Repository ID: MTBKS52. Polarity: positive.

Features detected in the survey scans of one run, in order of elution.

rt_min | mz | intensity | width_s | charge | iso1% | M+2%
0.36 | 281.048 | 6.1e0 | 3 | - | - | -
0.36 | 159.966 | 8.1e0 | 4 | - | - | -
0.37 | 225.062 | 2.0e0 | 5 | - | - | -
0.39 | 117.939 | 2.4e1 | 10 | - | - | -
0.39 | 179.082 | 5.1e0 | 4 | - | - | -
0.40 | 158.964 | 6.4e1 | 11 | - | - | -
0.40 | 102.088 | 7.1e0 | 8 | - | - | -
0.41 | 142.964 | 1.1e1 | 3 | - | - | -
0.41 | 138.972 | 2.0e0 | 5 | - | - | -
0.42 | 126.949 | 4.3e0 | 4 | - | - | -
0.44 | 113.966 | 5.5e1 | 9 | - | - | -
0.45 | 111.021 | 1.2e1 | 4 | - | - | -
0.47 | 128.032 | 6.1e0 | 4 | - | - | -
0.49 | 281.063 | 6.1e0 | 3 | - | - | -
0.49 | 133.955 | 4.1e0 | 3 | - | - | -
0.51 | 143.965 | 2.3e1 | 10 | - | - | -
0.51 | 149.036 | 7.1e0 | 4 | - | - | -
0.51 | 109.966 | 3.0e0 | 4 | - | - | -
0.53 | 111.039 | 5.1e0 | 5 | - | - | -
0.57 | 171.153 | 5.1e0 | 6 | - | - | -
0.57 | 144.982 | 3.8e0 | 2 | - | - | -
0.57 | 137.067 | 3.0e0 | 4 | - | - | -
0.57 | 303.877 | 5.1e0 | 4 | - | - | -
0.58 | 145.937 | 2.7e1 | 6 | - | - | -
0.58 | 100.931 | 6.1e0 | 5 | - | - | -
0.58 | 131.953 | 2.3e0 | 4 | - | - | -
0.59 | 128.955 | 3.9e1 | 12 | - | - | -
0.59 | 139.973 | 1.3e1 | 4 | - | - | -
0.59 | 182.975 | 7.5e0 | 8 | - | - | -
0.60 | 135.948 | 1.6e1 | 4 | - | - | -
0.62 | 186.960 | 1.8e1 | 7 | - | - | -
0.62 | 111.968 | 5.1e0 | 4 | - | - | -
0.63 | 118.942 | 8.7e0 | 6 | - | - | -
0.63 | 113.967 | 4.4e1 | 14 | - | - | -
0.65 | 130.971 | 3.7e1 | 8 | - | - | -
0.68 | 146.170 | 3.9e1 | 5 | - | - | -
0.70 | 700.800 | 9.1e1 | 4 | - | - | -
0.70 | 475.793 | 4.7e1 | 3 | - | - | -
0.70 | 758.808 | 2.4e1 | 3 | - | - | -
0.70 | 245.865 | 2.0e1 | 3 | - | - | -
